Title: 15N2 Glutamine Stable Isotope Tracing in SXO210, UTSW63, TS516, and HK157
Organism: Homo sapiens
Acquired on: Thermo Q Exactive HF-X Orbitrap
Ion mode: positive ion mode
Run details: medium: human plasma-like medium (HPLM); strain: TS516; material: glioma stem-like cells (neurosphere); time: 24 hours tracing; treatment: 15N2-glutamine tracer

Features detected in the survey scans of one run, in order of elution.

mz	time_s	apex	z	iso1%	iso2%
722.504	66	4.7e5	-	-	-
224.849	66	4.6e5	-	-	-
210.184	66	4.3e5	-	-	-
557.010	66	4.1e5	3	80	-
709.544	66	3.7e5	-	-	-
743.539	66	3.6e5	-	-	-
437.373	66	3.5e5	-	-	-
628.380	66	3.3e5	-	-	-
691.545	66	3.3e5	-	-	-
840.645	66	3.2e5	-	-	-
730.591	66	3.1e5	-	-	-
664.455	66	3.1e5	-	-	-
224.847	66	3.0e5	-	-	-
183.078	66	3.0e5	-	-	-
774.598	66	3.0e5	-	-	-
149.096	66	2.9e5	-	-	-
748.545	66	2.9e5	-	-	-
725.530	66	2.9e5	-	-	-
512.984	66	2.8e5	-	-	-
527.659	66	2.8e5	-	-	-
102.091	66	2.7e5	-	-	-
300.859	66	2.3e5	-	-	-
272.221	66	2.1e5	-	-	-
364.260	66	2.1e5	-	-	-
701.556	67	4.8e5	-	-	-
716.433	67	4.0e5	2	69	-
97.064	67	2.6e5	-	-	-
123.080	67	2.6e5	-	-	-
694.921	67	2.2e5	2	87	-
343.339	67	2.1e5	-	-	-
194.161	67	2.0e5	-	-	-
782.973	68	2.0e5	-	-	-
240.195	68	2.0e5	-	-	-
370.330	68	2.0e5	-	-	-
288.288	68	1.7e5	-	-	-
400.377	68	1.5e5	-	-	-
96.088	68	1.2e5	-	-	-
634.450	69	2.3e5	-	-	-
200.164	70	3.1e5	-	-	-
359.370	70	2.9e5	-	-	-
542.334	70	2.7e5	-	-	-
733.610	70	2.1e5	-	-	-
602.520	70	2.0e5	-	-	-
760.460	70	2.0e5	-	-	-
848.767	70	1.7e5	-	-	-
648.377	70	1.6e5	-	-	-
692.404	70	1.4e5	-	-	-
482.419	70	1.4e5	-	-	-
426.193	70	1.3e5	-	-	-
136.021	70	1.3e5	-	-	-
230.202	70	1.3e5	-	-	-
113.059	70	1.3e5	-	-	-
681.442	71	2.2e5	-	-	-
782.472	71	1.4e5	-	-	-
251.184	71	1.4e5	-	-	-
314.304	73	4.8e5	-	-	-
450.356	73	3.4e5	1	41	-
163.132	73	2.8e5	-	-	-
379.248	73	1.9e5	-	-	-
738.948	73	1.3e5	-	-	-
652.409	74	2.8e5	-	-	-
842.588	74	2.0e5	-	-	-
628.882	74	1.3e5	-	-	-
691.508	74	9.6e4	-	-	-
284.294	74	8.6e4	-	-	-
425.344	75	4.7e5	-	-	-
482.234	75	2.9e5	-	-	-
288.198	75	2.2e5	-	-	-
487.296	75	1.9e5	-	-	-
78.173	75	1.5e5	-	-	-
106.589	75	9.3e4	-	-	-
106.588	75	8.3e4	-	-	-
520.331	76	2.7e5	-	-	-
258.278	76	2.4e5	-	-	-
155.106	76	2.1e5	-	-	-
422.325	76	1.9e5	-	-	-
367.283	76	1.8e5	-	-	-
586.360	76	1.5e5	-	-	-
399.357	76	1.1e5	-	-	-
476.304	77	3.4e5	-	-	-
286.273	77	2.3e5	-	-	-
302.304	77	1.9e5	-	-	-
426.373	77	1.6e5	-	-	-
816.571	77	1.5e5	-	-	-
478.320	77	1.4e5	-	-	-
426.520	77	1.2e5	-	-	-
480.343	77	1.1e5	-	-	-
108.080	77	1.0e5	-	-	-
415.252	77	1.0e5	-	-	-
815.560	77	8.9e4	-	-	-
135.101	78	4.6e5	-	-	-
524.369	78	3.3e5	-	-	-
257.221	78	2.4e5	-	-	-
523.357	78	1.9e5	-	-	-
325.248	78	1.5e5	-	-	-
315.307	78	1.2e5	-	-	-
153.090	78	9.2e4	-	-	-
516.300	78	7.8e4	-	-	-
748.525	78	7.4e4	-	-	-
216.195	79	3.5e5	-	-	-
722.507	79	6.6e4	-	-	-
318.299	81	3.3e5	-	-	-
706.592	81	2.7e5	-	-	-
158.117	81	2.4e5	-	-	-
628.381	81	1.1e5	-	-	-
432.278	82	4.0e5	-	-	-
243.206	82	3.2e5	-	-	-
371.226	82	2.0e5	-	-	-
255.158	82	1.1e5	-	-	-
497.341	83	2.9e5	-	-	-
292.274	83	1.5e5	-	-	-
332.262	83	1.5e5	-	-	-
454.371	83	1.2e5	-	-	-
152.106	83	1.2e5	-	-	-
543.340	83	1.1e5	-	-	-
796.523	83	1.1e5	-	-	-
332.307	83	9.6e4	-	-	-
657.579	83	6.9e4	-	-	-
400.490	83	6.3e4	-	-	-
124.087	84	2.8e5	-	-	-
397.313	84	9.6e4	-	-	-
359.235	85	1.7e5	-	-	-
743.575	85	9.1e4	-	-	-
156.138	86	3.8e5	-	-	-
444.235	86	3.1e5	-	-	-
327.200	86	3.0e5	-	-	-
760.617	86	8.8e4	-	-	-
429.365	86	7.4e4	-	-	-
84.044	86	6.8e4	-	-	-
783.606	86	5.3e4	-	-	-
186.112	87	3.8e5	-	-	-
453.367	87	3.6e5	-	-	-
396.309	87	3.2e5	-	-	-
171.112	87	3.0e5	-	-	-
116.070	87	2.4e5	-	-	-
212.164	87	1.3e5	-	-	-
167.106	87	1.1e5	-	-	-
778.571	87	9.2e4	-	-	-
400.192	87	6.1e4	-	-	-
198.127	89	3.5e5	-	-	-
100.075	89	2.9e5	-	-	-
268.263	89	2.1e5	-	-	-
799.541	89	1.3e5	-	-	-
199.180	89	1.1e5	-	-	-
226.190	89	1.0e5	-	-	-
744.492	89	7.9e4	-	-	-
508.374	89	6.7e4	-	-	-
140.106	89	5.8e4	-	-	-
288.252	90	3.3e5	-	-	-
108.080	90	1.1e5	-	-	-
242.174	90	8.2e4	-	-	-
725.554	91	1.6e5	-	-	-
317.242	91	1.1e5	-	-	-
483.238	91	9.8e4	-	-	-
650.393	91	9.7e4	-	-	-
170.153	91	5.4e4	-	-	-
741.527	92	2.0e5	-	-	-
113.107	92	1.5e5	-	-	-
157.083	92	1.5e5	-	-	-
304.397	92	1.1e5	-	-	-
85.028	92	9.6e4	-	-	-
269.017	92	9.6e4	-	-	-
226.215	92	9.5e4	-	-	-
104.107	92	9.0e4	-	-	-
92.057	92	6.7e4	-	-	-
312.361	93	1.9e5	-	-	-
301.284	93	1.3e5	-	-	-
482.358	93	1.1e5	-	-	-
96.080	93	6.9e4	-	-	-
494.322	94	2.2e5	-	-	-
304.286	94	1.4e5	-	-	-
304.247	94	1.4e5	-	-	-
466.328	94	1.2e5	-	-	-
771.509	94	1.0e5	-	-	-
345.219	94	8.7e4	-	-	-
344.242	94	8.4e4	-	-	-
272.221	95	4.3e5	-	-	-
114.066	95	1.2e5	-	-	-
137.132	95	1.2e5	-	-	-
114.094	95	1.1e5	-	-	-
114.097	95	1.1e5	-	-	-
89.059	95	7.0e4	-	-	-
217.104	97	4.3e5	-	-	-
212.148	97	3.2e5	-	-	-
114.094	97	3.0e5	-	-	-
114.093	97	3.0e5	-	-	-
114.114	97	2.9e5	-	-	-
132.101	97	2.4e5	-	-	-
233.078	97	1.5e5	-	-	-
781.554	97	1.0e5	-	-	-
372.328	97	9.9e4	-	-	-
119.085	97	6.7e4	-	-	-
287.232	98	2.1e5	-	-	-
133.085	98	1.1e5	-	-	-
142.116	98	9.1e4	-	-	-
242.210	98	6.5e4	-	-	-
326.231	98	5.5e4	-	-	-
204.105	99	2.5e5	-	-	-
371.326	99	2.1e5	-	-	-
374.316	99	1.3e5	-	-	-
363.288	99	6.4e4	-	-	-
300.353	99	5.7e4	-	-	-
369.160	100	1.8e5	-	-	-
90.091	100	1.7e5	-	-	-
142.122	100	6.1e4	-	-	-
482.322	101	2.8e5	-	-	-
314.177	101	2.1e5	-	-	-
304.200	101	2.0e5	-	-	-
353.185	101	1.9e5	-	-	-
307.110	101	1.7e5	-	-	-
442.351	101	1.4e5	-	-	-
352.131	101	1.1e5	-	-	-
439.300	101	8.0e4	-	-	-
186.123	101	7.8e4	-	-	-
763.529	101	7.5e4	-	-	-
304.269	101	7.4e4	-	-	-
268.172	101	6.9e4	-	-	-
228.231	101	6.0e4	-	-	-
113.070	101	5.8e4	-	-	-
343.294	102	4.7e5	-	-	-
300.288	102	4.1e5	1	25	-
98.984	102	2.7e5	-	-	-
112.086	102	1.6e5	-	-	-
189.069	102	1.1e5	-	-	-
202.143	102	8.2e4	-	-	-
397.305	102	7.6e4	-	-	-
123.079	102	6.9e4	-	-	-
146.081	102	6.4e4	-	-	-
652.409	102	6.3e4	-	-	-
82.052	102	6.1e4	-	-	-
208.117	102	6.0e4	-	-	-
178.122	102	5.1e4	-	-	-
721.591	102	4.9e4	-	-	-
240.195	103	1.5e5	-	-	-
188.091	103	8.2e4	-	-	-
576.504	103	8.0e4	-	-	-
842.588	103	4.5e4	-	-	-
271.318	105	2.9e5	-	-	-
464.312	105	2.4e5	1	32	-
258.206	105	1.1e5	-	-	-
241.234	105	1.0e5	-	-	-
359.289	105	9.7e4	-	-	-
304.328	105	8.4e4	-	-	-
90.055	105	8.3e4	-	-	-
341.304	105	7.6e4	-	-	-
170.096	105	5.4e4	-	-	-
106.065	105	5.3e4	-	-	-
218.084	105	4.9e4	-	-	-
520.507	106	6.8e4	-	-	-
368.278	106	6.7e4	-	-	-
124.075	106	6.1e4	-	-	-
368.981	107	2.0e5	-	-	-
370.978	107	1.6e5	-	-	-
133.101	107	8.0e4	-	-	-
340.348	107	7.5e4	-	-	-
727.544	107	6.4e4	-	-	-
102.055	109	4.5e5	-	-	-
480.306	109	2.8e5	-	-	-
100.075	109	2.6e5	-	-	-
147.055	109	1.5e5	-	-	-
245.174	109	1.3e5	-	-	-
116.070	109	1.0e5	-	-	-
483.326	109	8.4e4	-	-	-
464.142	109	7.7e4	-	-	-
143.081	109	7.4e4	-	-	-
676.544	109	7.3e4	-	-	-
397.312	109	6.3e4	-	-	-
317.188	110	3.7e5	1	20	-
124.112	110	2.9e5	-	-	-
309.125	110	2.4e5	-	-	-
213.098	110	1.9e5	-	-	-
89.059	110	1.4e5	-	-	-
227.175	110	1.2e5	-	-	-
130.086	110	1.2e5	-	-	-
93.070	110	1.1e5	-	-	-
343.266	110	4.9e4	-	-	-
181.158	111	4.8e5	1	14	-
227.163	111	2.4e5	-	-	-
138.127	111	2.2e5	-	-	-
86.060	111	1.9e5	-	-	-
189.052	111	1.3e5	-	-	-
131.085	111	1.1e5	-	-	-
190.158	111	1.0e5	-	-	-
142.122	111	1.0e5	-	-	-
414.320	111	1.0e5	-	-	-
284.294	111	9.1e4	-	-	-
193.054	111	8.9e4	-	-	-
302.243	111	6.7e4	-	-	-
303.190	111	6.5e4	-	-	-
298.200	111	5.5e4	-	-	-
239.094	111	4.4e4	-	-	-
224.851	113	2.0e5	-	-	-
121.101	113	1.6e5	-	-	-
110.096	113	1.1e5	-	-	-
111.080	113	1.1e5	-	-	-
131.117	113	9.0e4	-	-	-
210.156	113	8.4e4	-	-	-
79.054	113	5.5e4	-	-	-
240.231	114	3.8e5	-	-	-
306.263	114	1.3e5	-	-	-
816.571	114	6.0e4	-	-	-
96.080	114	5.9e4	-	-	-
303.173	115	2.2e5	-	-	-
150.112	115	1.2e5	-	-	-
344.298	115	1.1e5	-	-	-
481.311	115	9.4e4	-	-	-
104.107	115	7.6e4	-	-	-
388.304	115	7.4e4	-	-	-
525.373	115	4.2e4	-	-	-
145.097	115	4.1e4	-	-	-
284.330	116	4.5e5	1	20	-
438.296	116	2.9e5	-	-	-
342.263	116	2.7e5	-	-	-
312.325	116	2.4e5	-	-	-
202.107	116	2.4e5	-	-	-
304.397	116	1.9e5	-	-	-
79.989	116	1.7e5	-	-	-
468.307	116	1.5e5	-	-	-
416.335	116	1.1e5	-	-	-
97.076	116	1.1e5	-	-	-
154.086	116	7.8e4	-	-	-
755.537	116	7.3e4	-	-	-
301.292	116	7.1e4	-	-	-
89.079	116	6.2e4	-	-	-
280.263	116	4.9e4	-	-	-
131.081	117	3.9e5	-	-	-
104.070	117	3.6e5	-	-	-
153.063	117	1.7e5	-	-	-
187.143	117	1.4e5	-	-	-
76.073	117	1.0e5	-	-	-
170.117	117	9.9e4	-	-	-
301.211	117	9.5e4	-	-	-
231.169	117	8.9e4	-	-	-
349.182	117	5.3e4	-	-	-
252.156	118	3.0e5	-	-	-
184.169	118	2.3e5	-	-	-
454.291	118	1.9e5	-	-	-
166.158	118	1.6e5	-	-	-
156.101	118	9.0e4	-	-	-
524.296	118	5.2e4	-	-	-
124.086	119	2.3e5	-	-	-
123.080	119	2.0e5	-	-	-
316.247	119	1.3e5	-	-	-
342.372	119	1.2e5	-	-	-
250.177	119	7.8e4	-	-	-
286.309	119	7.3e4	-	-	-
172.152	119	6.5e4	-	-	-
767.538	119	4.0e4	-	-	-
314.340	121	4.1e5	1	30	-
228.120	121	3.2e5	-	-	-
288.215	121	1.4e5	-	-	-
125.071	121	1.3e5	-	-	-
725.553	121	1.1e5	-	-	-
526.312	121	1.1e5	-	-	-
186.123	121	1.1e5	-	-	-
105.042	121	9.8e4	-	-	-
127.061	121	9.5e4	-	-	-
300.860	121	6.9e4	-	-	-
76.074	121	6.8e4	-	-	-
213.240	121	6.8e4	-	-	-
348.325	121	6.5e4	-	-	-
304.330	121	6.4e4	-	-	-
114.055	121	5.2e4	-	-	-
838.557	121	4.6e4	-	-	-
119.060	122	2.8e5	-	-	-
113.070	122	2.4e5	-	-	-
798.538	122	1.6e5	1	42	-
114.073	122	1.4e5	-	-	-
214.090	122	1.4e5	-	-	-
770.507	122	1.3e5	1	59	-
173.128	122	1.1e5	-	-	-
741.527	122	1.1e5	-	-	-
96.044	122	1.0e5	-	-	-
304.271	122	9.9e4	-	-	-
320.294	122	6.8e4	-	-	-
198.159	122	6.6e4	-	-	-
256.299	122	6.0e4	-	-	-
119.085	122	5.3e4	-	-	-
77.624	122	5.2e4	-	-	-
272.294	122	4.9e4	-	-	-
97.039	123	1.8e5	-	-	-
424.280	123	1.3e5	-	-	-
276.267	123	9.5e4	-	-	-
815.559	123	8.7e4	-	-	-
842.587	123	8.1e4	-	-	-
430.087	123	6.4e4	-	-	-
812.539	124	1.1e5	-	-	-
796.522	124	8.3e4	-	-	-
115.050	124	7.8e4	-	-	-
279.090	124	7.3e4	-	-	-
840.571	124	5.9e4	-	-	-
824.553	124	5.8e4	-	-	-
744.491	124	3.9e4	-	-	-
810.522	125	5.6e4	-	-	-
248.035	125	4.0e4	-	-	-
156.138	128	3.2e4	-	-	-
705.583	129	7.2e4	-	-	-
408.307	129	6.2e4	-	-	-
242.077	129	6.1e4	-	-	-
213.159	129	5.5e4	-	-	-
